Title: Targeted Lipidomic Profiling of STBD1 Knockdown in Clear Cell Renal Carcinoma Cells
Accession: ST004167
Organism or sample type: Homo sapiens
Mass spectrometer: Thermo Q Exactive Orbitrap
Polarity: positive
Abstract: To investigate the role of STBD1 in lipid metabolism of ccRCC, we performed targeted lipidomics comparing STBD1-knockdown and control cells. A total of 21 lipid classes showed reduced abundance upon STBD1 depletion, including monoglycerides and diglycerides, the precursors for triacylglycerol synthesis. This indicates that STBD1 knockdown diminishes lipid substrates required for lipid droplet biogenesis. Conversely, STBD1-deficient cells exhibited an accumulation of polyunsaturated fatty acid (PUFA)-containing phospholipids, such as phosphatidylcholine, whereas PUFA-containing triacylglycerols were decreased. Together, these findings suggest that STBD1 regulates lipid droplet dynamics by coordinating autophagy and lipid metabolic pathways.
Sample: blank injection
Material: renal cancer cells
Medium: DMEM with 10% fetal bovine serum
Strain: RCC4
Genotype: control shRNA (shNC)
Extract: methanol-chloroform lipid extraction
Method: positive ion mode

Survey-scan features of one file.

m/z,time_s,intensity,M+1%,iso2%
621.702,792,5.9e4,-,-
498.902,792,3.9e4,-,-
566.889,792,3.2e4,-,-
227.164,792,2.6e4,-,-
242.925,792,2.6e4,-,-
536.166,792,2.5e4,-,-
257.211,792,2.4e4,-,-
681.484,792,2.3e4,-,-
296.230,792,2.3e4,-,-
272.258,792,2.3e4,-,-
213.148,792,2.2e4,-,-
388.255,792,2.1e4,-,-
202.107,792,2.0e4,-,-
207.138,792,1.9e4,-,-
512.504,792,1.9e4,-,-
226.951,794,2.6e5,-,-
817.716,794,2.0e5,52,15
413.266,794,1.0e5,-,-
685.551,794,5.2e4,-,-
633.543,794,3.4e4,-,-
281.211,794,3.2e4,-,-
327.201,794,2.8e4,-,-
758.223,794,2.7e4,-,-
701.410,794,2.7e4,-,-
453.398,794,2.3e4,-,-
369.263,794,2.2e4,-,-
421.352,794,2.2e4,-,-
437.875,794,1.9e4,-,-
441.298,794,1.8e4,-,-
488.873,795,4.1e4,-,-
812.789,795,4.1e4,-,-
834.718,795,3.8e4,51,-
243.159,795,2.9e4,-,-
659.559,795,2.8e4,-,-
346.881,795,2.8e4,-,-
297.206,795,2.2e4,-,-
359.371,795,2.2e4,-,-
850.630,795,2.0e4,-,-
839.673,797,3.7e4,-,-
593.672,797,2.5e4,-,-
695.683,798,2.1e4,-,-
862.712,800,1.4e5,54,-
688.601,800,7.7e4,-,-
884.713,800,2.5e4,52,-
848.696,802,7.9e4,49,-
904.683,803,8.1e4,59,23
854.665,803,2.1e4,-,-
852.670,805,1.0e5,-,-
894.655,805,6.0e4,54,-
716.654,807,5.1e4,43,-
473.265,807,3.8e4,28,-
676.661,807,3.8e4,38,-
746.664,807,2.5e4,-,-
536.578,808,2.3e5,40,-
684.628,808,1.8e5,47,-
691.745,808,1.3e5,61,-
662.646,808,7.2e4,42,-
644.635,808,5.7e4,-,-
807.544,810,6.5e4,58,-
668.657,810,5.0e4,-,-
690.638,810,4.7e4,-,-
829.689,812,3.3e4,-,-
958.769,812,2.1e4,-,-
848.697,813,2.7e5,47,18
618.620,813,2.3e5,43,11
636.630,813,1.8e5,46,-
826.715,813,9.1e4,55,-
808.704,813,4.1e4,-,-
688.623,815,4.4e4,-,-
816.650,815,4.1e4,41,-
786.639,815,4.0e4,41,-
648.631,815,2.2e4,-,-
494.530,817,7.0e4,-,-
536.577,822,1.2e5,38,-
846.294,822,3.1e4,77,-
621.523,822,2.2e4,-,-
715.546,824,1.6e5,46,-
1230.119,824,1.1e5,90,-
705.518,824,6.1e4,-,-
675.554,824,2.4e4,-,-
576.419,824,2.1e4,-,-
663.533,825,3.2e5,40,12
673.575,825,2.2e5,41,11
1272.130,825,1.8e5,88,42
437.194,825,1.1e5,-,-
550.593,825,9.0e4,-,-
830.700,825,4.1e4,65,-
642.603,825,1.8e4,-,-
631.564,827,9.4e4,49,-
699.591,827,7.6e4,45,-
788.653,827,2.7e4,51,-
689.550,828,3.0e4,-,-
776.604,828,2.1e4,-,-
964.901,830,4.1e5,63,19
898.726,830,1.7e5,-,-
845.881,830,9.0e4,64,-
811.786,830,7.3e4,-,-
638.645,833,9.4e4,40,-
660.627,833,8.1e4,-,-
850.711,833,4.9e4,64,-
